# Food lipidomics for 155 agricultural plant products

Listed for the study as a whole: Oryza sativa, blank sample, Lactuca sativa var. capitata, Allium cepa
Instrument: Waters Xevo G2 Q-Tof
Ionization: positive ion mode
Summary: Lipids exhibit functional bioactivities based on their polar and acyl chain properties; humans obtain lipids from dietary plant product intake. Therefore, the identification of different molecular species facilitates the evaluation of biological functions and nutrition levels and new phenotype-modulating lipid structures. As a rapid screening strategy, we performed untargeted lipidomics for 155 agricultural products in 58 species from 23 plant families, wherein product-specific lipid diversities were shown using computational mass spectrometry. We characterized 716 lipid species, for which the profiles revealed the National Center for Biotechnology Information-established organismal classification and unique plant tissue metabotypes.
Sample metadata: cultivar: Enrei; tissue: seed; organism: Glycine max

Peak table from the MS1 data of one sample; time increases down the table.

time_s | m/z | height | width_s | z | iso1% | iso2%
856 | 253.1833 | 5.6e2 | 3 | - | - | -
856 | 229.1420 | 1.2e3 | 5 | - | - | -
856 | 197.1533 | 5.6e2 | 5 | - | - | -
856 | 255.1581 | 1.1e3 | 2 | - | - | -
856 | 137.0986 | 6.8e2 | 7 | - | - | -
857 | 193.1425 | 8.3e2 | 2 | - | - | -
857 | 179.1061 | 6.5e2 | 2 | - | - | -
857 | 241.1786 | 6.2e2 | 3 | - | - | -
857 | 218.1375 | 7.0e2 | 3 | - | - | -
857 | 115.0788 | 6.8e2 | 2 | - | - | -
857 | 293.1812 | 6.0e2 | 1 | - | - | -
857 | 272.1509 | 5.9e2 | 3 | - | - | -
857 | 251.1267 | 5.6e2 | 3 | - | - | -
857 | 213.1472 | 7.9e2 | 3 | - | - | -
858 | 262.1653 | 9.5e2 | 5 | - | - | -
858 | 115.0749 | 8.6e2 | 6 | - | - | -
858 | 271.1499 | 5.7e2 | 3 | - | - | -
858 | 213.1119 | 1.4e3 | 6 | - | - | -
858 | 197.1200 | 8.8e2 | 6 | - | - | -
858 | 145.9869 | 8.4e2 | 2 | - | - | -
858 | 276.1475 | 8.0e2 | 5 | - | - | -
858 | 101.0631 | 7.2e2 | 2 | - | - | -
858 | 248.1536 | 6.1e2 | 2 | - | - | -
859 | 267.1584 | 1.2e3 | 2 | - | - | -
859 | 285.1724 | 8.1e2 | 5 | - | - | -
859 | 269.1749 | 6.2e2 | 6 | - | - | -
859 | 256.1597 | 5.9e2 | 3 | - | - | -
859 | 288.1876 | 5.9e2 | 6 | - | - | -
859 | 153.0902 | 1.3e3 | 3 | - | - | -
859 | 190.9593 | 1.2e3 | 5 | - | - | -
859 | 260.1460 | 1.2e3 | 2 | - | - | -
859 | 279.1589 | 1.2e3 | 12 | - | - | -
859 | 151.0969 | 7.1e2 | 3 | - | - | -
859 | 229.1463 | 1.3e3 | 4 | - | - | -
859 | 199.0958 | 8.7e2 | 2 | - | - | -
859 | 267.1218 | 8.0e2 | 3 | - | - | -
859 | 269.2435 | 7.0e2 | 2 | - | - | -
859 | 197.1579 | 5.9e2 | 2 | - | - | -
860 | 225.1110 | 1.3e3 | 7 | - | - | -
860 | 211.0948 | 9.8e2 | 12 | - | - | -
